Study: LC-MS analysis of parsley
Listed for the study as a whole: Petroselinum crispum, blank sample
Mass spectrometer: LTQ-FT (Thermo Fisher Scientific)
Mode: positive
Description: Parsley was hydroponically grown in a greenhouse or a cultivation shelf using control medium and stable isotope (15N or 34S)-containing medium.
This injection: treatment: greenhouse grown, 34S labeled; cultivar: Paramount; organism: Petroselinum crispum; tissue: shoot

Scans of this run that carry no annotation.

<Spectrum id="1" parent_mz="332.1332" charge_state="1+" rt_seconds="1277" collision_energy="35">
<mz>108.004 109.023 137.003 152.092 153.062 170.018 171.106 314.150 315.172</mz>
<intensity>2 1 1 4 4 5 4 17 100</intensity>
</Spectrum>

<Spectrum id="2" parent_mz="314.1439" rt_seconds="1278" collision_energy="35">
<mz>108.068 116.983 134.921 136.049 151.997 268.239 278.759 285.701 295.679 300.001</mz>
<intensity>1 9 100 3 2 1 24 2 13 2</intensity>
</Spectrum>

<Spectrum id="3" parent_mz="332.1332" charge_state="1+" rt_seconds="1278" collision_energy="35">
<mz>108.087 109.120 137.030 152.006 153.068 170.021 170.947 314.171 315.147</mz>
<intensity>2 1 1 5 4 5 5 17 100</intensity>
</Spectrum>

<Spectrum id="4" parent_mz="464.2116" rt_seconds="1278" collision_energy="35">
<mz>135.920 147.062 165.083 182.040 195.023 282.867 335.101 419.308 446.226 446.993</mz>
<intensity>3 5 12 100 5 6 2 4 5 3</intensity>
</Spectrum>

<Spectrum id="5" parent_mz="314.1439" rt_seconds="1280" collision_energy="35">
<mz>108.031 117.013 132.052 134.910 136.043 151.935 271.185 278.088 278.875 300.128</mz>
<intensity>2 8 1 100 2 4 2 7 19 2</intensity>
</Spectrum>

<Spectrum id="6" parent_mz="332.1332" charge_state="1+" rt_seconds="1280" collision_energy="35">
<mz>108.078 109.047 137.065 151.976 152.994 170.065 171.085 314.137 315.133</mz>
<intensity>2 1 1 4 3 4 4 18 100</intensity>
</Spectrum>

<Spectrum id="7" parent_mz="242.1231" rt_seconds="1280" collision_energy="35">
<mz>128.033 170.834 183.029 196.049 197.010 200.100 200.985 214.133 224.092 224.940</mz>
<intensity>12 12 49 44 17 16 15 12 100 15</intensity>
</Spectrum>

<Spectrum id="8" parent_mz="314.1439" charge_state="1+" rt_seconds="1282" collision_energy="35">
<mz>107.927 116.982 134.905 135.991 152.011 268.277 278.840 295.259 296.012 296.743</mz>
<intensity>3 9 100 5 3 3 27 7 21 90</intensity>
</Spectrum>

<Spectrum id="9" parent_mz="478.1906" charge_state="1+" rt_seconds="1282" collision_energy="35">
<mz>136.092 147.003 164.918 182.076 283.865 313.241 459.271 460.132</mz>
<intensity>3 5 14 100 1 1 1 5</intensity>
</Spectrum>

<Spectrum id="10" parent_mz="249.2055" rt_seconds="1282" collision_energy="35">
<mz>115.048 116.898 143.999 172.923 174.988 189.224 203.119 204.153 221.002 230.985</mz>
<intensity>21 16 2 100 9 4 4 2 5 20</intensity>
</Spectrum>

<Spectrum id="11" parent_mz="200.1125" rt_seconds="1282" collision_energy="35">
<mz>97.099 98.079 112.142 121.970 154.084 158.833 164.078 172.122 182.075 182.979</mz>
<intensity>12 11 11 12 37 57 17 13 100 72</intensity>
</Spectrum>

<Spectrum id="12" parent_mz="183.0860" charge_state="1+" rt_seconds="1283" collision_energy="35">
<mz>85.868 105.974 129.891 135.882 138.033 143.002 148.091 156.124 166.003 166.981</mz>
<intensity>8 7 6 5 23 17 22 5 90 100</intensity>
</Spectrum>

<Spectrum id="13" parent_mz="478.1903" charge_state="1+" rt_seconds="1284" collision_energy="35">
<mz>136.082 146.861 164.989 182.054 296.908 313.294 459.255 460.106</mz>
<intensity>2 3 19 100 1 1 2 3</intensity>
</Spectrum>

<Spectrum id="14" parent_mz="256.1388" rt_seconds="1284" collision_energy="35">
<mz>96.968 114.003 124.052 130.115 155.140 210.015 212.123 228.193 238.265 239.086</mz>
<intensity>8 14 21 8 50 7 16 4 47 100</intensity>
</Spectrum>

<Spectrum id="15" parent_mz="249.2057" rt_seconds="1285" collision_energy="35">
<mz>100.937 116.980 151.010 161.108 172.919 175.109 189.139 193.113 204.059 231.003</mz>
<intensity>5 6 4 4 100 6 3 3 3 21</intensity>
</Spectrum>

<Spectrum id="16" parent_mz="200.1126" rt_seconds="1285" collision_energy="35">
<mz>110.941 111.951 121.966 140.115 157.992 158.923 164.162 172.077 182.057 183.017</mz>
<intensity>12 17 12 12 12 38 14 24 90 100</intensity>
</Spectrum>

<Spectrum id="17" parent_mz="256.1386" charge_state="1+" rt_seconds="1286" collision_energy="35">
<mz>97.060 114.043 124.098 130.054 155.038 210.075 212.225 228.158 238.205 239.007</mz>
<intensity>5 6 6 10 31 4 5 4 18 100</intensity>
</Spectrum>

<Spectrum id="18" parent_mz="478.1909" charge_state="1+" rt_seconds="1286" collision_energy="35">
<mz>135.905 147.061 164.977 182.093 433.408 460.277</mz>
<intensity>3 1 16 100 2 3</intensity>
</Spectrum>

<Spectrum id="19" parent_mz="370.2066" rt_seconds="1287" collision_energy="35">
<mz>132.072 208.093 308.229 311.345 324.244 325.230 326.171 341.666 352.323 353.157</mz>
<intensity>100 7 5 4 19 6 5 6 23 6</intensity>
</Spectrum>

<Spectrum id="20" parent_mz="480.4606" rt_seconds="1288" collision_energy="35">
<mz>164.986 182.113 184.143 318.185 319.200 345.380 375.973 404.231 418.115 461.982</mz>
<intensity>36 100 29 13 23 17 28 13 14 82</intensity>
</Spectrum>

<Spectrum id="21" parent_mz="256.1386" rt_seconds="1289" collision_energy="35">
<mz>97.014 113.973 123.966 130.033 155.115 210.075 212.189 227.950 238.004 238.957</mz>
<intensity>2 3 4 6 13 4 4 3 14 100</intensity>
</Spectrum>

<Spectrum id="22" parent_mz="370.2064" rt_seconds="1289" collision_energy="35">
<mz>131.952 208.091 265.278 280.105 308.161 324.346 327.352 335.289 352.330 360.897</mz>
<intensity>100 9 3 6 5 8 7 4 22 3</intensity>
</Spectrum>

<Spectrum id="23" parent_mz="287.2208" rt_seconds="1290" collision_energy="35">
<mz>105.955 107.045 124.030 125.044 174.980 199.164 203.073 223.022 225.044 269.275</mz>
<intensity>17 24 70 98 22 17 51 27 24 100</intensity>
</Spectrum>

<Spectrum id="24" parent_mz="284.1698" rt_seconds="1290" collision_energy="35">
<mz>94.901 149.159 152.042 167.033 230.887 238.014 249.162 265.800 268.179 270.092</mz>
<intensity>24 29 77 21 29 28 43 100 39 64</intensity>
</Spectrum>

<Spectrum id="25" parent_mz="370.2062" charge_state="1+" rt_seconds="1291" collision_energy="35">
<mz>132.049 156.203 165.137 208.056 311.248 324.360 327.332 328.386 341.407 352.368</mz>
<intensity>100 3 4 6 3 6 4 4 4 12</intensity>
</Spectrum>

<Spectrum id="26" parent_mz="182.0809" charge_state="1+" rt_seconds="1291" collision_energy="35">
<mz>136.046 164.917</mz>
<intensity>23 100</intensity>
</Spectrum>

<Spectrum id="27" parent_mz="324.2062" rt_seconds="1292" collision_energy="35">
<mz>212.016 268.136 279.163 306.083</mz>
<intensity>3 100 1 1</intensity>
</Spectrum>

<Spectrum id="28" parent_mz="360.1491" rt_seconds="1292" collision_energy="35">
<mz>197.837 213.112 245.111 297.109 299.705 313.692 324.401 341.387 342.265 343.197</mz>
<intensity>17 43 15 24 13 17 39 100 84 32</intensity>
</Spectrum>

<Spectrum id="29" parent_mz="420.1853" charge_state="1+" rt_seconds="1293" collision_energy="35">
<mz>136.006 147.013 165.006 181.996</mz>
<intensity>5 2 17 100</intensity>
</Spectrum>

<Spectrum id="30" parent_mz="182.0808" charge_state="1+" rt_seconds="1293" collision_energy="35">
<mz>136.023 164.177 164.967</mz>
<intensity>24 4 100</intensity>
</Spectrum>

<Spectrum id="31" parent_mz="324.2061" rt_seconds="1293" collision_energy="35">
<mz>212.131 268.127 279.055</mz>
<intensity>3 100 1</intensity>
</Spectrum>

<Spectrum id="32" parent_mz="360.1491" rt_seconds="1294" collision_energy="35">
<mz>148.078 182.011 184.958 198.096 213.122 245.224 270.239 297.336 314.261 325.200</mz>
<intensity>34 24 20 23 100 36 30 22 18 61</intensity>
</Spectrum>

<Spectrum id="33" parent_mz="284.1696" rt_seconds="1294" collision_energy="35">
<mz>151.988 238.208 242.116 247.195 248.124 248.762 265.330 266.153 267.023 270.148</mz>
<intensity>70 52 47 65 50 86 80 99 44 100</intensity>
</Spectrum>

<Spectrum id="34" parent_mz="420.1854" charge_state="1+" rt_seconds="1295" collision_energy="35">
<mz>135.911 146.966 164.954 182.051</mz>
<intensity>8 2 15 100</intensity>
</Spectrum>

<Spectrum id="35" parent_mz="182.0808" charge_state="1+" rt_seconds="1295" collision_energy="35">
<mz>136.004 164.118 165.006</mz>
<intensity>24 5 100</intensity>
</Spectrum>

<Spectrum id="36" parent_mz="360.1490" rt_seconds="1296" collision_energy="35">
<mz>185.121 213.112 245.080 297.109 299.783 324.269 325.001 341.350 342.188 342.998</mz>
<intensity>8 25 13 9 11 19 21 100 54 15</intensity>
</Spectrum>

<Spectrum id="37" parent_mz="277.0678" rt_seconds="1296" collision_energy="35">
<mz>122.940 137.141 144.143 148.015 172.126 177.105 231.052 235.119 248.963 259.068</mz>
<intensity>2 2 2 8 2 3 8 100 4 28</intensity>
</Spectrum>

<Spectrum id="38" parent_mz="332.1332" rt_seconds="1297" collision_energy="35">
<mz>107.990 135.986 151.997 170.025 314.144</mz>
<intensity>2 2 6 8 100</intensity>
</Spectrum>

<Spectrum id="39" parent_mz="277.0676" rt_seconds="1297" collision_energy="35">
<mz>134.139 147.958 170.994 172.001 231.092 235.190 241.065 244.840 259.103 260.249</mz>
<intensity>2 5 3 5 8 100 4 2 18 3</intensity>
</Spectrum>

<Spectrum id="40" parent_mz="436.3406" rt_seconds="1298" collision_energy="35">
<mz>148.973 182.135 279.107 360.079 376.362 377.176 390.341 391.088 391.925 418.260</mz>
<intensity>4 6 3 2 5 2 12 100 4 9</intensity>
</Spectrum>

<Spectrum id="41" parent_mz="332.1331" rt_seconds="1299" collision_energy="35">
<mz>108.062 135.982 152.074 170.042 314.093</mz>
<intensity>2 2 7 8 100</intensity>
</Spectrum>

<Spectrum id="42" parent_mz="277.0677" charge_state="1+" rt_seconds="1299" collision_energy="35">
<mz>148.058 163.160 172.138 179.159 188.022 218.006 221.236 230.966 235.213 259.149</mz>
<intensity>3 2 2 2 2 3 3 8 100 13</intensity>
</Spectrum>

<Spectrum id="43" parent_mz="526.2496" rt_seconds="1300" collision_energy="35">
<mz>164.960 182.077 183.002 243.168 287.987 290.680 327.131 391.890 395.358 508.137</mz>
<intensity>44 100 19 38 32 23 26 43 24 56</intensity>
</Spectrum>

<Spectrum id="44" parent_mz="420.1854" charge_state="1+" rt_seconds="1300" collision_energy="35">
<mz>136.021 137.122 164.984 166.030 182.034 183.108 345.164 359.057 380.135 402.781</mz>
<intensity>4 6 7 11 68 100 14 5 4 7</intensity>
</Spectrum>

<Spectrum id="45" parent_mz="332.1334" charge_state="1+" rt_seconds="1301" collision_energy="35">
<mz>107.950 136.016 152.056 170.001 314.120</mz>
<intensity>3 2 6 8 100</intensity>
</Spectrum>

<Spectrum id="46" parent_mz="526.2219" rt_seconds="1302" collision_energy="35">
<mz>182.212 239.167 341.832 350.231 375.081 394.986 427.995 436.156 507.882 508.525</mz>
<intensity>60 36 43 41 39 56 91 100 78 59</intensity>
</Spectrum>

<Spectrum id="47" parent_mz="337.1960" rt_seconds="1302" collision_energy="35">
<mz>175.142 187.915 206.202 239.165 260.915 277.880 291.022 309.291 319.034 320.210</mz>
<intensity>20 29 100 15 12 8 69 21 54 25</intensity>
</Spectrum>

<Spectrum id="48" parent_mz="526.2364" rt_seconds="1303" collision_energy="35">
<mz>181.993 195.217 231.134 374.024 384.358 391.227 396.947 428.119 462.229 508.415</mz>
<intensity>100 23 32 23 24 15 21 20 22 48</intensity>
</Spectrum>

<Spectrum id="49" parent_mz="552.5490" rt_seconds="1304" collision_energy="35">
<mz>235.223 276.980 327.392 338.154 362.166 371.000 421.148 436.379 507.446 534.890</mz>
<intensity>57 71 33 90 38 34 97 100 30 97</intensity>
</Spectrum>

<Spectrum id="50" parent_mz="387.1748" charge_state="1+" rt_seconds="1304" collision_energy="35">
<mz>172.824 188.105 206.154 289.175 313.248 327.355 328.178 340.361 341.283 369.266</mz>
<intensity>9 47 100 10 10 32 8 63 9 43</intensity>
</Spectrum>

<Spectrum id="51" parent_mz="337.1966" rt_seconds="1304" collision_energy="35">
<mz>175.001 188.082 206.041 239.051 261.060 290.362 291.167 292.866 309.329 319.255</mz>
<intensity>27 20 100 10 7 8 19 13 10 28</intensity>
</Spectrum>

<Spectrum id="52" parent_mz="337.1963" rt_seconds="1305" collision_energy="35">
<mz>170.219 175.078 188.119 206.010 223.077 246.885 248.875 291.137 309.198 318.945</mz>
<intensity>5 17 34 100 6 7 7 19 4 33</intensity>
</Spectrum>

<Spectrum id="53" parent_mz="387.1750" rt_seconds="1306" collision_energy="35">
<mz>141.819 182.147 188.104 206.062 312.370 326.317 340.383 346.082 355.345 369.373</mz>
<intensity>8 6 34 68 7 100 74 5 4 37</intensity>
</Spectrum>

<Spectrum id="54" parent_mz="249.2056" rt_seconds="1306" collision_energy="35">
<mz>114.888 116.936 160.985 173.114 174.974 193.150 203.193 207.029 213.123 231.178</mz>
<intensity>32 13 6 100 9 4 9 5 3 23</intensity>
</Spectrum>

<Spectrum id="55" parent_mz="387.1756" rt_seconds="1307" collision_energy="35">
<mz>183.104 188.086 206.134 314.306 315.226 325.756 327.399 340.340 357.144 369.097</mz>
<intensity>14 38 65 46 21 16 21 100 14 84</intensity>
</Spectrum>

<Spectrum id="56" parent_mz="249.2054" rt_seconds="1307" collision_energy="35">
<mz>100.957 114.905 117.046 144.152 173.015 174.967 193.202 202.960 221.123 231.058</mz>
<intensity>6 31 14 3 100 5 3 2 3 34</intensity>
</Spectrum>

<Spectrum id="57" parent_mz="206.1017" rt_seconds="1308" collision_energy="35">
<mz>90.035 160.101 164.952 170.023 178.078 183.088 187.967 189.119 190.910 197.044</mz>
<intensity>3 4 3 4 2 4 100 2 2 1</intensity>
</Spectrum>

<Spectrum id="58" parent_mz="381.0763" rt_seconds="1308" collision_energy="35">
<mz>187.076 219.118 249.062 260.793 292.289 335.097 337.264 345.095 350.692 362.938</mz>
<intensity>9 14 52 9 13 22 20 14 10 100</intensity>
</Spectrum>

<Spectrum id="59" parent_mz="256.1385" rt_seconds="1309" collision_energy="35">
<mz>96.945 113.920 123.912 130.021 155.012 210.178 211.959 228.200 238.301 239.101</mz>
<intensity>3 2 8 8 8 4 3 5 51 100</intensity>
</Spectrum>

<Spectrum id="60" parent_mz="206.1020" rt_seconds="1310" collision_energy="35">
<mz>83.982 90.027 106.074 160.130 165.001 170.058 178.086 183.072 184.065 187.994</mz>
<intensity>2 3 2 4 5 3 4 2 2 100</intensity>
</Spectrum>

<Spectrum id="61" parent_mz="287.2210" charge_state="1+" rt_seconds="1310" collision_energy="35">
<mz>123.987 125.006 175.002 202.928 223.085 224.956 229.256 241.146 259.182 269.204</mz>
<intensity>20 24 17 73 18 25 20 18 18 100</intensity>
</Spectrum>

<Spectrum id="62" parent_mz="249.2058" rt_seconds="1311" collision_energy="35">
<mz>100.967 115.000 116.925 147.051 172.999 174.942 190.937 203.101 221.022 231.064</mz>
<intensity>5 22 14 2 100 10 1 5 2 22</intensity>
</Spectrum>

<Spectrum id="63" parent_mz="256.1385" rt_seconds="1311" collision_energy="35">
<mz>124.052 130.067 153.954 155.078 210.061 212.200 214.275 228.125 238.200 239.085</mz>
<intensity>10 13 3 9 3 4 4 3 26 100</intensity>
</Spectrum>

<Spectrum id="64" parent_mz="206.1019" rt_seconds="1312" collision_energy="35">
<mz>90.004 146.115 159.992 164.972 169.970 178.048 183.025 184.186 187.973 197.029</mz>
<intensity>3 1 5 4 3 2 3 2 100 3</intensity>
</Spectrum>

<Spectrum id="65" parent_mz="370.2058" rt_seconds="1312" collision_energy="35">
<mz>132.046 208.140 238.189 253.057 310.977 324.017 325.064 328.140 352.340 353.174</mz>
<intensity>100 12 3 3 4 7 10 3 36 7</intensity>
</Spectrum>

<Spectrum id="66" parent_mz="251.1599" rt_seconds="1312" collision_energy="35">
<mz>116.930 175.135 204.968 206.080 207.161 215.095 222.888 232.996 234.012 235.009</mz>
<intensity>14 7 27 37 9 7 7 100 7 6</intensity>
</Spectrum>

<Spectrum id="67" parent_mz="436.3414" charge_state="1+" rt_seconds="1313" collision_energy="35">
<mz>149.117 274.208 289.195 307.025 390.424 391.056 391.799 400.227 418.085 419.259</mz>
<intensity>3 2 2 2 20 100 2 1 12 5</intensity>
</Spectrum>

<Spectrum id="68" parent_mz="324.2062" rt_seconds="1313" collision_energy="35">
<mz>212.143 268.154</mz>
<intensity>3 100</intensity>
</Spectrum>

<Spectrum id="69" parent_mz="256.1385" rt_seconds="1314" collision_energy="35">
<mz>114.062 123.951 130.106 154.989 212.110 215.050 219.959 228.216 238.132 238.971</mz>
<intensity>6 11 16 17 5 4 6 8 41 100</intensity>
</Spectrum>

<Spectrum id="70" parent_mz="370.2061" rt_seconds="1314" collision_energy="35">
<mz>132.037 208.115 265.264 273.084 307.107 324.153 327.686 341.262 352.311 353.242</mz>
<intensity>100 16 7 4 4 12 7 8 40 6</intensity>
</Spectrum>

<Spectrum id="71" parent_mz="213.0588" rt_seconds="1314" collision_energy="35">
<mz>89.003 106.868 122.982 124.886 140.921 148.935 195.031</mz>
<intensity>2 11 4 4 5 2 100</intensity>
</Spectrum>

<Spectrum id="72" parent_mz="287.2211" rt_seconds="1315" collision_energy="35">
<mz>124.948 174.920 199.035 202.997 222.979 224.944 245.112 246.069 269.139 270.282</mz>
<intensity>17 25 18 65 23 26 15 20 100 21</intensity>
</Spectrum>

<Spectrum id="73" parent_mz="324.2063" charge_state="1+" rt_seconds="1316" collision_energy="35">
<mz>212.055 268.150</mz>
<intensity>3 100</intensity>
</Spectrum>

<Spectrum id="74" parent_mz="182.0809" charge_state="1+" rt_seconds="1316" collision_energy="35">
<mz>135.967 164.908</mz>
<intensity>25 100</intensity>
</Spectrum>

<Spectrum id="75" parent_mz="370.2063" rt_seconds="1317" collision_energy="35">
<mz>132.075 208.094 307.169 312.113 324.323 327.146 334.715 342.407 352.389 355.865</mz>
<intensity>100 18 12 3 15 6 4 4 32 7</intensity>
</Spectrum>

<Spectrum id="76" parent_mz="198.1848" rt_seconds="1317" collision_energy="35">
<mz>81.007 83.003 92.914 95.000 96.995 106.960 111.052 114.032 121.022 180.052</mz>
<intensity>52 93 49 49 100 55 37 40 50 77</intensity>
</Spectrum>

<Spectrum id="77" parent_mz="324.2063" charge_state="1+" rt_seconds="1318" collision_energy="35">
<mz>212.095 268.179 278.969</mz>
<intensity>3 100 1</intensity>
</Spectrum>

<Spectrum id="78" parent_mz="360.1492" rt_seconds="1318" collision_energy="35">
<mz>198.105 213.055 288.793 297.299 298.303 314.091 324.965 342.240 342.994 351.387</mz>
<intensity>24 33 33 40 26 33 100 96 79 30</intensity>
</Spectrum>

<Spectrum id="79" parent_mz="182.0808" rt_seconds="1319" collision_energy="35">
<mz>135.996 164.209 164.944</mz>
<intensity>25 6 100</intensity>
</Spectrum>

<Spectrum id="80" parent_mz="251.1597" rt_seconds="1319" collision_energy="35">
<mz>101.137 116.883 174.887 177.109 181.052 192.901 205.189 206.142 232.965 234.181</mz>
<intensity>6 20 17 5 6 10 24 43 100 9</intensity>
</Spectrum>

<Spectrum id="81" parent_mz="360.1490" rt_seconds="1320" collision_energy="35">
<mz>182.073 197.974 272.106 289.032 300.367 313.912 324.757 340.716 342.194 343.059</mz>
<intensity>24 18 17 19 18 44 100 24 99 19</intensity>
</Spectrum>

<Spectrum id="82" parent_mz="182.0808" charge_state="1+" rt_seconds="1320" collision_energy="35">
<mz>136.006 164.930</mz>
<intensity>25 100</intensity>
</Spectrum>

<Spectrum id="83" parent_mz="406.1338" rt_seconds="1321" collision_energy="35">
<mz>181.111 225.235 226.823 277.231 278.988 360.234 362.432 375.759 388.267 393.325</mz>
<intensity>23 10 100 15 6 7 8 17 36 6</intensity>
</Spectrum>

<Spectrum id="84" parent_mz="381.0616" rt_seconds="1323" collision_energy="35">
<mz>217.239 218.968 233.095 249.091 295.362 316.015 319.104 337.111 353.252 363.126</mz>
<intensity>22 23 13 95 34 33 12 17 13 100</intensity>
</Spectrum>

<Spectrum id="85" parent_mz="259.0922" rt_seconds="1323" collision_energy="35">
<mz>130.011 169.111 199.162 213.150 231.072 240.963 242.119</mz>
<intensity>100 3 2 2 2 7 1</intensity>
</Spectrum>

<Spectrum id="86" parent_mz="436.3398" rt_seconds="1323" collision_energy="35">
<mz>132.147 149.019 182.067 255.174 307.066 320.895 390.369 391.009 418.223 419.294</mz>
<intensity>4 2 3 2 3 2 11 100 2 3</intensity>
</Spectrum>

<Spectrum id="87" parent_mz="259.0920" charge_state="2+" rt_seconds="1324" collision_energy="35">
<mz>83.943 115.002 130.023 168.991 175.164 178.960 184.986 213.076 241.105</mz>
<intensity>2 1 100 3 1 3 2 3 5</intensity>
</Spectrum>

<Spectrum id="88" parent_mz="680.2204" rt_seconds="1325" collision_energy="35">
<mz>281.298 305.179 307.101 310.332 364.838 406.178 437.192 488.872 550.902 662.365</mz>
<intensity>28 17 13 17 100 23 16 18 13 43</intensity>
</Spectrum>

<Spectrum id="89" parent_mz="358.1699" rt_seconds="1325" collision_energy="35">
<mz>106.052 177.895 195.942 227.040 286.322 295.024 298.291 312.266 314.383 340.401</mz>
<intensity>3 6 10 4 2 6 25 7 4 100</intensity>
</Spectrum>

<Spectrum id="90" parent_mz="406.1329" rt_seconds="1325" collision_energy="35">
<mz>181.132 182.141 225.069 226.970 244.127 306.012 307.020 346.913 351.859 388.073</mz>
<intensity>26 9 5 100 11 7 8 6 5 15</intensity>
</Spectrum>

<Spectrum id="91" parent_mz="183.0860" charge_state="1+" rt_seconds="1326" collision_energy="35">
<mz>69.002 98.971 110.955 129.002 137.113 141.974 146.960 164.962 166.069</mz>
<intensity>4 2 3 11 3 10 60 100 9</intensity>
</Spectrum>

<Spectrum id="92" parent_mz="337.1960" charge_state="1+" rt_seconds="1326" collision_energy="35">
<mz>153.154 175.074 188.111 206.130 263.716 272.244 273.188 290.999 309.053 318.902</mz>
<intensity>4 13 25 100 4 7 6 11 8 20</intensity>
</Spectrum>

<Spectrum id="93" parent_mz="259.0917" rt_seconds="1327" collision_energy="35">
<mz>129.943 169.021 178.980 184.931 213.041 241.109 242.242</mz>
<intensity>100 1 2 2 3 4 1</intensity>
</Spectrum>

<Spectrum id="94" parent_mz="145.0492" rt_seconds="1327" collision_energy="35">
<mz>84.989 98.950 126.904</mz>
<intensity>2 27 100</intensity>
</Spectrum>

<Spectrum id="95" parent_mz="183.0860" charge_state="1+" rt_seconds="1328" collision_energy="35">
<mz>68.956 98.981 111.053 129.054 136.092 137.160 141.933 147.000 164.990 165.973</mz>
<intensity>4 3 3 11 1 2 9 56 100 7</intensity>
</Spectrum>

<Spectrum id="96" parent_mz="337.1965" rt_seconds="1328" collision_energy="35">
<mz>124.054 175.053 188.102 206.070 291.057 295.191 301.089 309.228 319.216 320.274</mz>
<intensity>5 13 22 100 16 6 10 6 51 7</intensity>
</Spectrum>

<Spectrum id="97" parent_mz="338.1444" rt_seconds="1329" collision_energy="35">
<mz>129.955 132.105 191.788 207.111 208.812 254.165 291.822 293.239 294.095 320.234</mz>
<intensity>100 29 9 18 10 8 93 13 6 40</intensity>
</Spectrum>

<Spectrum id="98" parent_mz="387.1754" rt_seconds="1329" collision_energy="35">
<mz>206.080 225.263 259.089 326.391 327.375 340.417 341.376 367.173 368.437 369.191</mz>
<intensity>15 7 16 100 31 23 36 5 25 51</intensity>
</Spectrum>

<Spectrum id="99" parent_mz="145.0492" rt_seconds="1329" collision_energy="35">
<mz>84.888 98.932 126.911</mz>
<intensity>2 24 100</intensity>
</Spectrum>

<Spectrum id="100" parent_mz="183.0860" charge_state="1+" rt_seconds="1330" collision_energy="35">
<mz>68.962 98.921 111.015 129.019 137.065 141.968 146.969 164.970 166.001</mz>
<intensity>4 2 3 11 2 9 60 100 7</intensity>
</Spectrum>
